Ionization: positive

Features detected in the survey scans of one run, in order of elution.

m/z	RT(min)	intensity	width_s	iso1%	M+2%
108.969	4.76	1.6e1	29	-	-
118.966	4.76	1.0e1	5	-	-
299.092	4.79	6.1e0	5	-	-
153.970	4.81	1.1e1	5	-	-
182.975	4.83	2.0e1	12	-	-
179.081	4.83	1.5e1	9	-	-
560.092	4.83	1.1e1	4	-	-
281.061	4.85	2.2e1	14	-	-
187.934	4.85	1.7e1	11	-	-
100.965	4.86	1.6e1	7	-	-
130.974	4.88	2.3e1	14	-	-
484.999	4.93	2.2e1	11	-	-
1093.201	4.93	2.1e1	6	-	-
529.137	4.93	1.8e1	8	-	-
805.078	4.95	2.1e1	8	-	-
485.996	4.95	2.1e1	11	-	-
229.988	4.98	1.8e1	11	-	-
171.981	4.98	1.3e1	9	-	-
185.986	5.00	2.0e1	7	-	-
658.938	5.00	1.8e1	8	-	-
223.075	5.02	2.1e1	13	-	-
179.002	5.03	1.5e1	10	-	-
182.969	5.07	1.9e1	14	-	-
118.968	5.07	1.0e1	17	-	-
108.521	5.08	1.2e1	17	-	-
539.255	5.08	1.0e1	8	-	-
153.966	5.10	1.4e1	10	-	-
124.969	5.10	1.2e1	15	-	-
185.938	5.12	1.8e1	11	-	-
126.975	5.12	1.1e1	11	-	-
595.183	5.12	8.1e0	10	-	-
174.967	5.14	6.1e0	10	-	-
539.255	5.17	1.0e1	8	-	-
100.383	5.17	6.1e0	8	-	-
100.428	5.19	4.1e0	9	-	-
112.021	5.20	1.2e1	15	-	-
128.034	5.20	8.1e0	9	-	-
109.979	5.22	8.5e0	10	-	-
149.941	5.24	1.2e1	12	-	-
109.032	5.24	3.0e0	10	-	-
158.013	5.25	1.3e1	9	-	-
100.963	5.27	1.8e1	21	-	-
184.932	5.27	1.6e1	14	-	-
185.992	5.27	1.4e1	11	-	-
112.964	5.29	1.7e1	23	-	-
231.988	5.29	1.6e1	7	-	-
579.203	5.29	1.4e1	6	-	-
116.979	5.29	1.3e1	9	-	-
103.965	5.29	1.1e1	8	-	-
135.979	5.31	2.0e1	8	-	-
119.965	5.31	1.7e1	18	-	-
181.936	5.31	1.3e1	11	-	-
156.977	5.31	1.2e1	12	-	-
147.935	5.31	8.1e0	8	-	-
113.945	5.32	8.0e0	9	-	-
108.968	5.34	2.1e1	37	-	-
159.973	5.34	1.1e1	14	-	-
441.768	5.34	5.1e0	9	-	-
101.063	5.36	1.3e1	8	-	-
102.511	5.36	9.1e0	23	-	-
185.930	5.41	1.7e1	20	-	-
184.936	5.42	1.8e1	26	-	-
112.961	5.42	1.5e1	7	-	-
300.873	5.42	1.1e1	8	-	-
243.902	5.44	1.5e1	6	-	-
117.940	5.44	1.4e1	8	-	-
100.962	5.44	1.3e1	4	-	-
185.998	5.44	7.7e0	6	-	-
142.995	5.46	2.2e1	8	-	-
119.963	5.46	1.4e1	9	-	-
113.942	5.46	6.2e0	7	-	-
109.517	5.48	4.1e0	7	-	-
189.934	5.49	1.0e1	18	-	-
158.014	5.49	1.0e1	6	-	-
100.265	5.49	5.9e0	7	-	-
291.840	5.53	3.0e0	9	-	-
126.974	5.54	1.2e1	24	-	-
102.510	5.54	1.1e1	17	-	-
108.912	5.54	5.1e0	9	-	-
182.975	5.56	2.1e1	8	-	-
181.934	5.56	1.2e1	11	-	-
302.863	5.56	1.0e1	6	-	-
112.966	5.58	1.9e1	13	-	-
281.063	5.58	1.3e1	11	-	-
185.996	5.58	1.2e1	9	-	-
183.931	5.59	1.1e1	7	-	-
128.037	5.59	9.1e0	4	-	-
155.012	5.59	8.4e0	13	-	-
108.965	5.61	1.5e1	8	-	-
103.968	5.61	7.1e0	16	-	-
260.904	5.61	7.1e0	6	-	-
100.113	5.61	5.1e0	8	-	-
516.742	5.61	3.0e0	8	-	-
100.966	5.63	1.7e1	15	-	-
300.884	5.63	1.5e1	8	-	-
133.940	5.63	6.1e0	4	-	-
106.523	5.63	4.1e0	5	-	-
128.959	5.66	2.3e1	35	-	-
111.023	5.66	2.1e1	8	-	-
298.876	5.66	1.5e1	5	-	-
